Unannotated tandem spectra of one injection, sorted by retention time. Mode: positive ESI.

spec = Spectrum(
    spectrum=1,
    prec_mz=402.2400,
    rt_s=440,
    ions=[(385.2951,1000),(384.3355,850),(357.3678,530),(339.3001,353),(266.1828,332),(265.1874,281),(383.4488,156),(367.3883,125),(370.4148,88),(366.1457,75),(216.2555,71),(267.2022,52),(328.2447,52),(321.3594,50),(316.3649,49),(355.4352,39),(300.2944,38),(123.1366,31),(157.1801,31),(180.9774,28),(318.3369,28),(325.3662,27),(317.3549,26),(353.3413,26),(351.4330,26),(152.9683,25),(286.2784,25),(227.2264,24),(179.2075,24),(338.4006,24),(113.0523,22),(327.3226,22),(259.2784,22),(137.1515,22),(217.0804,21)]
)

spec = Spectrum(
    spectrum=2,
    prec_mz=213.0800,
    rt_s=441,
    ions=[(185.0753,1000),(167.0650,520),(195.2224,425),(138.1590,91),(125.1645,29),(112.0974,22),(171.0777,21)]
)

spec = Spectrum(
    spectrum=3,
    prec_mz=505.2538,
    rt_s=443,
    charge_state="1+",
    ions=[(470.3571,1000),(487.4577,639),(388.3721,596),(445.3552,525),(447.4883,369),(411.3439,360),(488.3980,252),(393.4136,247),(460.4663,237),(429.4042,218),(473.3571,185),(442.4013,156),(431.4329,140),(385.2683,132),(471.4286,119),(255.1994,95),(486.5371,81),(469.4370,79),(489.3447,78),(459.5057,77),(392.3868,75),(364.6517,73),(277.3309,65),(418.4793,65),(239.2580,63),(367.3457,57),(281.1385,57),(357.4352,53),(452.3763,53),(299.2697,53),(444.5105,53),(496.8325,51),(414.4223,50),(403.2252,49),(360.3550,48),(387.3539,47)]
)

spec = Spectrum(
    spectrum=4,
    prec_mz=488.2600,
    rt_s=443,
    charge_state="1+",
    ions=[(470.4121,1000),(387.3752,741),(389.2855,602),(102.0971,554),(471.4451,479),(425.3606,465),(430.3854,426),(388.3451,378),(443.4886,374),(386.3607,313),(402.2476,227),(428.4178,218),(400.4376,165),(427.5063,163),(376.3847,160),(371.4460,158),(456.4685,157),(407.3762,147),(372.3955,139),(123.1411,137),(383.3867,136),(453.4093,126),(442.4987,124),(413.4093,124),(384.3331,108),(469.4551,108),(355.3307,103),(367.4038,93),(429.3469,92),(329.3289,90),(157.1822,89),(265.2411,88),(414.4420,86),(412.4194,86),(390.2967,85),(311.2691,85)]
)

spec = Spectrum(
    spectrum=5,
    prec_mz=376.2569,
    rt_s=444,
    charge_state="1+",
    ions=[(313.2588,1000),(295.3445,738),(358.4298,468),(320.3522,298),(359.3145,178),(293.3009,95),(313.9142,79),(99.1358,70),(292.3009,70),(344.4085,66),(330.6579,65),(296.2495,54),(294.6984,47),(149.1379,44),(275.2643,43),(137.1783,41),(138.8593,39),(318.3159,36),(262.3250,28),(279.2844,25),(179.1283,24),(298.9696,24),(273.3079,23),(291.2818,23),(267.2069,22),(202.2577,21)]
)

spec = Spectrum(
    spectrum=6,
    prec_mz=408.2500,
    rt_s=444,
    ions=[(308.3421,1000),(391.4387,300),(363.3563,171),(362.4299,104),(309.1128,71),(392.2628,23)]
)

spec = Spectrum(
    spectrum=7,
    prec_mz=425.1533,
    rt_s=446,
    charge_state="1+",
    ions=[(407.3932,1000),(278.2992,621),(289.2118,407),(379.2990,363),(406.4326,363),(308.3501,345),(323.3337,302),(277.2655,298),(365.4198,291),(408.4378,272),(380.3686,235),(393.4062,234),(351.3838,202),(337.3097,168),(326.3382,142),(395.4209,139),(229.1870,126),(367.4282,122),(389.4320,96),(239.2268,95),(256.1791,92),(322.3480,91),(216.2573,89),(364.4520,87),(324.3647,86),(377.4087,85),(153.1964,80),(391.3977,78),(381.4710,78),(295.3660,77),(119.1465,71),(361.4191,71),(284.1574,69),(271.2841,65),(195.0616,61),(388.4355,60)]
)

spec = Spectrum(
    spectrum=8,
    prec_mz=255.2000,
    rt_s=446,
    ions=[(219.2766,1000),(154.1777,922),(238.2398,752),(113.0916,547),(123.1036,270),(137.1660,245),(131.1004,225),(109.1270,210),(181.2090,197),(140.1675,195),(155.1699,190),(102.1311,160),(153.1620,148),(179.0499,143),(141.0263,121),(151.1852,88),(210.2464,77),(185.1674,74),(228.2303,60),(208.2626,59),(212.2299,54),(115.0926,50),(192.2300,42),(240.2094,39)]
)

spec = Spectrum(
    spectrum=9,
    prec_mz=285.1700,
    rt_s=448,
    ions=[(267.2876,1000),(268.2856,373),(212.2641,214),(183.2230,172),(239.2824,143),(243.2307,126),(266.3261,125),(229.1736,95),(197.1757,91),(138.1286,70),(156.1960,67),(227.2741,59),(211.1819,52),(167.1400,46),(119.1395,41),(187.1707,41),(185.1396,39),(157.1295,39),(241.2771,34),(141.1632,34),(253.2492,32),(155.1786,28),(151.1960,26),(179.1804,25),(270.1625,25),(238.2841,24),(173.2200,23),(223.1965,23),(256.2912,22),(269.1609,22),(221.2415,22),(97.1243,20)]
)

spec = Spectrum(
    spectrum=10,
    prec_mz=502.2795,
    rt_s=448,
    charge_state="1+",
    ions=[(401.3770,1000),(116.1007,384),(402.3680,291),(484.4159,253),(439.4105,179),(361.4073,145),(442.3692,137),(470.3927,108),(485.3923,101),(457.4480,96),(467.3932,70),(425.4985,69),(184.2197,64),(444.4670,62),(426.4402,53),(387.3622,52),(456.4874,51),(369.3244,45),(443.4391,41),(353.8760,40),(483.4568,40),(469.5437,38),(302.3189,37),(200.2491,35),(421.4449,33),(372.3545,32),(363.4449,30),(211.1788,29),(140.1093,28),(466.4373,28),(407.3886,27),(389.4270,27),(427.3530,26),(468.5022,25),(384.3369,24),(400.4337,24)]
)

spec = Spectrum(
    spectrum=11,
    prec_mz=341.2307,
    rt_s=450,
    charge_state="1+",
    ions=[(309.2550,1000),(323.3215,608),(305.3171,243),(253.2537,125),(277.2937,124),(309.9913,114),(295.3229,97),(281.2832,79),(239.1893,77),(240.1518,44),(123.0960,42),(324.3401,42),(235.2926,41),(263.2697,41),(257.2427,37),(265.2563,36),(205.1435,30),(313.3095,25),(137.1047,24),(299.2995,20)]
)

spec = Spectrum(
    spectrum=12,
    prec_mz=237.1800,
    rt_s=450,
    ions=[(219.2411,1000),(195.1401,247),(219.8758,155),(113.1150,109),(181.1659,76),(201.2273,68),(115.1432,61),(114.1243,58),(163.2038,56),(123.1365,52),(167.1586,41),(149.0853,41),(169.1722,36),(209.1563,28),(175.2259,27),(168.1627,26),(218.0535,24),(119.1484,21),(111.1000,21)]
)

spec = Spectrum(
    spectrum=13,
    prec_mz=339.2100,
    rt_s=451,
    ions=[(263.1613,1000),(339.2133,210),(163.0724,149),(309.2025,60),(245.1505,39),(119.0490,35),(293.1716,30),(233.1505,28),(303.1949,25),(105.0335,24),(239.1253,24)]
)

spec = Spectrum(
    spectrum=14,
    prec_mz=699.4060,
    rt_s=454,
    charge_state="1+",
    ions=[(599.5499,1000),(485.4454,905),(499.4355,741),(284.2635,601),(298.2796,596),(581.5602,389),(216.1901,373),(202.1175,269),(416.3324,264),(567.5049,259),(402.3863,254),(681.7115,222),(690.6959,89),(667.5865,78),(682.5746,70),(641.5350,59),(409.4046,56),(459.3692,48),(663.4026,47),(524.4477,43),(600.5917,42),(285.3495,41),(664.6895,39),(374.4135,39),(601.6288,39),(385.4534,39),(500.3993,38),(313.3842,38),(367.3841,37),(639.4341,36),(525.5966,30),(579.4932,30),(242.2016,30),(486.3737,29),(445.3820,25),(441.3758,24)]
)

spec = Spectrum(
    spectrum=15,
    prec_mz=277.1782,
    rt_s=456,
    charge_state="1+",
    ions=[(245.1509,1000),(149.0597,337),(149.0234,272),(217.0859,116),(259.1326,91),(233.1506,66),(231.1375,49),(137.0959,47),(123.0805,42),(189.0911,41),(259.2057,39),(217.1222,39),(109.1011,33),(259.1670,31),(219.1744,28),(123.1171,24),(121.1014,24),(203.1175,24),(155.0706,23),(111.0804,23),(221.0800,22),(189.1281,22),(149.1326,21),(203.0703,21)]
)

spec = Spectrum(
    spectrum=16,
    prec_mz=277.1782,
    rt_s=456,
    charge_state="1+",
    ions=[(259.2197,1000),(245.1788,916),(149.0818,383),(203.1298,278),(217.1528,271),(205.1427,163),(219.2213,143),(231.2197,118),(259.9824,113),(235.2232,109),(241.2854,94),(221.2266,94),(245.8104,84),(155.1473,76),(233.2744,65),(163.2065,53),(189.2028,50),(175.0227,43),(165.1404,41),(207.2471,40),(149.8134,39),(161.1622,34),(218.2052,34),(204.1316,31),(109.1403,30),(137.1758,30),(223.2208,28),(191.1048,27),(201.2396,26),(220.1186,25),(247.2514,24),(139.1274,23),(125.1512,23),(113.1106,22),(135.1592,21),(205.9882,21)]
)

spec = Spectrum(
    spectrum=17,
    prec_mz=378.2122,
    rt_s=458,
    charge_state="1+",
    ions=[(360.2640,1000),(294.1369,850),(277.1907,337),(248.1277,310),(292.2011,291),(294.1892,222),(303.1892,189),(208.1125,175),(239.1972,169),(332.1873,164),(123.0805,155),(359.2501,145),(140.1435,132),(360.1864,123),(277.1109,98),(240.0720,96),(306.1820,90),(297.0467,88)]
)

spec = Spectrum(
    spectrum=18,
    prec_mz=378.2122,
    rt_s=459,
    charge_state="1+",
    ions=[(360.3318,1000),(361.3038,250),(346.3183,179),(99.0777,164),(359.2942,139),(332.2805,137),(115.1148,115),(248.2315,105),(294.3002,104),(113.1450,101),(88.1205,86),(97.0761,81),(315.3513,80),(333.3511,75),(318.2802,73),(304.3633,69),(141.0900,59),(142.1143,53),(314.2932,49),(227.0197,49),(171.1157,48),(292.3115,47),(157.1314,46),(343.3420,44),(125.1514,44),(295.3073,40),(121.1161,39),(322.3751,34),(209.2148,33),(220.2402,33),(189.2275,32),(363.3135,32),(231.1576,29),(239.2876,29),(107.1131,29),(302.3658,29)]
)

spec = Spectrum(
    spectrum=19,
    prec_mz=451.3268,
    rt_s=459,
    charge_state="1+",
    ions=[(388.4310,1000),(406.3946,399),(389.0728,113),(433.4802,52),(434.4507,52),(393.4498,24)]
)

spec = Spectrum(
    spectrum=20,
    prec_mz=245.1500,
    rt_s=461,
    ions=[(227.2714,1000),(203.2206,684),(119.1609,578),(217.2000,494),(201.2190,384),(149.1605,296),(123.1498,177),(173.2000,145),(175.1497,130),(171.1782,123),(185.1509,106),(202.0864,58),(143.0818,57),(218.0706,55),(213.1383,37),(209.2143,32),(157.1394,29)]
)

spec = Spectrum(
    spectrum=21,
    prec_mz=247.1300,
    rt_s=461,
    ions=[(247.1330,1000),(201.1273,587),(149.0596,536),(229.1223,368),(173.0960,197),(147.0804,190),(229.1585,185),(219.1378,140),(189.1272,132),(135.0803,116),(191.1067,116),(149.0960,101),(163.1117,88),(203.1429,85),(175.1117,82),(187.1117,62),(125.0596,58),(177.0908,52),(161.0961,49),(205.1220,45),(125.0960,44),(219.1013,34),(107.0855,34),(151.0754,32),(205.0855,31),(119.0492,30),(201.0916,28),(97.1012,26),(173.1320,26),(121.0284,24),(133.0647,24),(189.0909,23),(159.0804,23),(179.1067,22),(191.0700,21),(107.0494,19)]
)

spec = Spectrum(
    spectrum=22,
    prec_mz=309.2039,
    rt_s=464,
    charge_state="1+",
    ions=[(291.3046,1000),(277.3067,862),(263.2772,169),(251.2908,160),(273.3346,149),(239.2657,132),(249.1604,131),(279.3419,73),(292.2149,68),(247.1897,67),(149.1908,57),(265.2139,57),(272.2151,50),(225.1836,48),(109.1409,42),(245.2843,41),(237.2530,41),(181.2178,40),(278.2805,38),(153.0641,37),(255.3210,35),(225.8257,35),(205.2548,32),(173.0941,27),(300.3614,25),(231.2865,24),(167.2050,23),(161.1540,23),(175.1397,22),(171.2226,22)]
)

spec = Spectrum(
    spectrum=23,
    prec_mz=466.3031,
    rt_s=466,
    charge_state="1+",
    ions=[(408.3180,1000),(448.3638,214),(403.3659,209),(402.3815,114),(377.3832,100),(378.3516,88),(449.3925,85),(376.4244,81),(406.4042,57),(447.4680,49),(421.3755,46),(409.1285,38),(278.2688,37),(379.3553,37),(390.3172,36),(434.4336,35),(405.3951,31),(273.3395,26),(420.5149,25),(431.4390,24),(365.3757,24)]
)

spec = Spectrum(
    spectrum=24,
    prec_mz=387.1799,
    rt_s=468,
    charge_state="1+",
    ions=[(105.1371,1000),(281.2435,462),(263.2200,166),(127.0855,145),(265.2349,101),(119.1189,60),(233.1776,50),(245.1803,46),(97.0910,41),(369.4142,39),(145.0445,35),(137.0823,25),(109.1169,23),(203.1721,21)]
)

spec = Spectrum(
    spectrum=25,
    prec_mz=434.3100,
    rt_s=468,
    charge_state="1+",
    ions=[(105.0698,1000),(106.0731,549),(376.2592,422),(121.0646,356),(434.3115,169),(122.0680,167),(107.0763,93),(129.0546,73),(147.0645,44),(123.0716,40),(396.1748,34),(169.8595,31),(405.1294,28),(195.1425,26)]
)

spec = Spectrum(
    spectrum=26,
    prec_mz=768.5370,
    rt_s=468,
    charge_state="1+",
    ions=[(751.0354,1000),(736.8098,695),(733.7365,432),(751.9062,399),(391.4312,306),(732.4457,238),(687.5514,237),(382.2375,214),(383.3815,211),(385.4562,202),(414.2729,196),(629.5326,186),(654.4998,186),(708.8070,178),(593.6403,171),(653.3962,153),(249.3100,151),(480.9419,144),(731.4917,134),(243.1899,131),(409.4529,130),(437.3674,124),(691.4843,123),(699.5378,121),(522.6981,121),(459.4834,120),(336.3701,119),(386.4593,112),(692.5085,110),(337.3545,110),(659.9042,108),(670.9275,106),(521.0859,105),(596.0078,103),(611.5629,99),(311.3668,93)]
)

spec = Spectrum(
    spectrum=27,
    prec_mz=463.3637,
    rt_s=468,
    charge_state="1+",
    ions=[(376.4331,1000),(377.4165,917),(334.8675,102),(446.4314,59),(406.4161,48),(389.3706,46),(414.0414,45),(432.4312,32),(378.3212,31),(388.4534,23),(431.4715,23),(401.4161,22),(387.4694,22),(447.3320,21),(324.7341,20)]
)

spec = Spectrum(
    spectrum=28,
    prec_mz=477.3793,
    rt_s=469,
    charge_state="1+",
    ions=[(376.4413,1000),(377.4317,653),(378.4235,161),(459.4791,52),(445.4131,33),(432.5057,25),(460.5150,21)]
)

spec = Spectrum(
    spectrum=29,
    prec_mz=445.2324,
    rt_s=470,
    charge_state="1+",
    ions=[(427.0377,1000),(400.4922,641),(388.3927,638),(269.0725,412),(427.7160,387),(375.4081,387),(429.4588,361),(411.4175,357),(352.7881,302),(313.0065,246),(347.8388,203),(402.7973,192),(363.4155,172),(310.7258,166),(335.1571,157),(305.3025,155),(381.8449,152),(387.4077,146),(196.9302,145),(251.9394,135),(111.0236,130),(353.9063,128),(291.2529,127),(77.8898,108),(293.2059,104),(278.7863,102),(134.9978,97),(108.8733,96),(257.7446,92),(127.1243,89),(263.2570,89),(338.0254,88),(385.3412,79),(362.3793,75),(257.0714,70),(307.7388,66)]
)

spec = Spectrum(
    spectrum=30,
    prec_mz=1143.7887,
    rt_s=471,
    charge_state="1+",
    ions=[(861.8184,1000),(1066.9493,410),(1008.9557,355),(1106.1655,354),(900.3462,270),(524.4351,264),(838.3947,248),(1030.3519,237),(747.7235,234),(411.8698,233),(370.8268,227),(979.5275,223),(1072.6321,221),(1082.0400,220),(280.6978,219),(322.6784,212),(955.2292,210),(710.8148,201),(1107.8490,198),(884.2229,193),(863.1091,192),(1039.1134,190),(989.3359,177),(791.1061,176),(461.2472,174),(853.1660,168),(804.6165,166),(793.3947,165),(564.7922,164),(666.5075,162),(774.7716,156),(1083.7961,156),(1078.9657,142),(1115.6343,141),(1087.5370,141),(1010.8905,136)]
)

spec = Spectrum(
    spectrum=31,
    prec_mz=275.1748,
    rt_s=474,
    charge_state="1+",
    ions=[(219.2262,1000),(257.2892,675),(233.2242,139),(217.2538,133),(207.2214,77),(219.9802,63),(153.1052,47),(189.2241,46),(258.2684,35),(190.1203,28),(243.2470,27),(125.1396,25),(173.1192,25),(239.2626,22)]
)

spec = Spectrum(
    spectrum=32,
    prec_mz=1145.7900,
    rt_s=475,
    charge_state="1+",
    ions=[(1067.8187,1000),(1128.1464,981),(1030.1665,886),(1110.3619,811),(1082.5546,657),(534.2395,595),(1009.8436,580),(1045.1432,576),(491.5521,557),(416.0323,534),(1131.9052,512),(685.5288,509),(947.3772,478),(1025.7784,473),(660.8744,462),(1092.7859,449),(319.0328,438),(1002.9818,412),(519.4354,387),(301.3036,372),(220.7715,351),(466.9013,323),(953.2847,313),(839.4125,312),(649.8650,311),(948.8749,299),(662.9988,297),(725.0593,290),(640.5316,278),(1058.0338,276),(366.7148,266),(747.2854,251),(896.6775,247),(927.5966,238),(602.9933,232),(940.9127,229)]
)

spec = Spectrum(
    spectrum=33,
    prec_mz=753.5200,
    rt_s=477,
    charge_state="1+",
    ions=[(377.2628,1000),(376.2590,727),(378.2655,636),(302.1733,98),(722.9282,67),(259.2461,61),(525.3504,61),(324.8332,59),(678.8858,58),(244.0288,58),(574.1458,56),(567.2797,54),(104.0719,51),(151.0594,49)]
)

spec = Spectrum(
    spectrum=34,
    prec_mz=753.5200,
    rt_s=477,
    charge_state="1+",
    ions=[(377.3840,1000),(378.3774,555),(376.3939,538)]
)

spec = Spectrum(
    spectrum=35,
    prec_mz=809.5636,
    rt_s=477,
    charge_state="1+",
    ions=[(434.4191,1000),(433.4246,406),(416.2516,404),(791.4431,336),(376.3572,333),(773.5605,321),(415.3278,301),(553.6294,157),(609.6865,149),(653.6699,128),(619.4802,123),(667.6768,122),(533.1436,119),(604.9418,113),(765.5680,108),(541.6758,105),(777.5961,105),(502.6901,104),(732.9856,102),(750.7524,94),(760.6349,92),(407.2357,88),(621.5686,84),(651.5568,83),(424.2410,83),(281.6872,80),(455.5250,77),(675.2467,75),(454.6987,74),(741.8553,72),(411.3437,72),(790.4928,69),(343.4104,65),(593.7561,63),(601.9183,63),(461.5657,62)]
)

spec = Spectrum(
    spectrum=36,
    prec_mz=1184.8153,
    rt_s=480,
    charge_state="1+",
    ions=[(1167.7054,1000),(1084.3284,478),(599.5693,429),(1041.1616,338),(1121.6320,259),(1054.7432,217),(1088.2418,214),(804.3264,213),(1154.4412,200),(1069.3278,183),(266.7814,165),(1079.7603,165),(1171.4073,148),(336.1578,135),(383.3791,134),(301.0208,133),(606.9808,127),(992.2838,125),(794.2179,124),(794.8468,121),(514.8756,115),(902.6471,115),(431.4842,115),(1085.0842,115),(257.2365,110),(867.5343,109),(361.0464,109),(1162.5219,109),(723.2128,108),(686.5368,105),(1021.7196,103),(512.9235,101),(996.6871,101),(907.3127,100),(333.3562,98),(1109.7004,95)]
)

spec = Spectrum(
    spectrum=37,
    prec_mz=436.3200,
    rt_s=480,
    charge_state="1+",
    ions=[(377.4205,1000),(419.4598,305),(378.3823,238),(376.3933,209),(418.4862,191),(404.4544,53),(390.4489,25),(337.0904,25),(379.4210,23)]
)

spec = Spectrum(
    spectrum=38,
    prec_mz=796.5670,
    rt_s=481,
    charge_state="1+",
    ions=[(779.5779,1000),(765.5243,674),(761.5897,595),(737.6620,371),(422.4317,320),(696.7153,263),(660.5769,244),(698.5328,235),(367.2748,230),(283.7953,227),(513.4465,218),(536.4866,200),(701.6174,197),(657.5540,196),(475.5254,180),(627.5826,180),(483.3972,177),(333.6595,172),(345.3096,168),(437.4341,166),(256.1398,160),(603.3346,159),(197.2329,158),(409.4178,157),(353.3014,148),(778.1027,146),(709.6178,142),(699.6215,140),(515.5746,140),(712.0718,137),(292.3456,135),(410.3257,129),(697.7131,128),(734.5878,122),(581.3990,118),(548.8499,113)]
)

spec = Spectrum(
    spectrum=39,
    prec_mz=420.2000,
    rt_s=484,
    ions=[(377.3757,1000),(403.3147,908),(376.4132,605),(402.4417,536),(220.2608,142),(411.8959,104),(378.0758,86),(401.4824,69),(385.3989,54),(319.2299,49),(374.4318,41),(318.2340,41),(336.2838,39),(360.3489,33),(293.3253,28),(283.2375,27),(404.3956,24),(163.0963,24),(359.4004,23)]
)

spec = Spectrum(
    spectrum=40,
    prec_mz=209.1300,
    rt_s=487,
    ions=[(191.2104,1000),(126.1410,789),(153.1756,344),(181.1741,276),(135.1568,123),(149.1747,114),(192.0296,85),(107.0999,80),(152.1696,79),(165.1356,64),(121.1599,46),(173.1831,43),(108.0923,38),(123.1367,32)]
)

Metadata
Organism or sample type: Homo sapiens
Acquired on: LTQ Orbitrap Velos
Material: primary human airway epithelial cells
Treatment: mock infection
Method: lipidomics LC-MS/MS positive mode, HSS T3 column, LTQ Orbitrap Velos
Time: 48 h
Title: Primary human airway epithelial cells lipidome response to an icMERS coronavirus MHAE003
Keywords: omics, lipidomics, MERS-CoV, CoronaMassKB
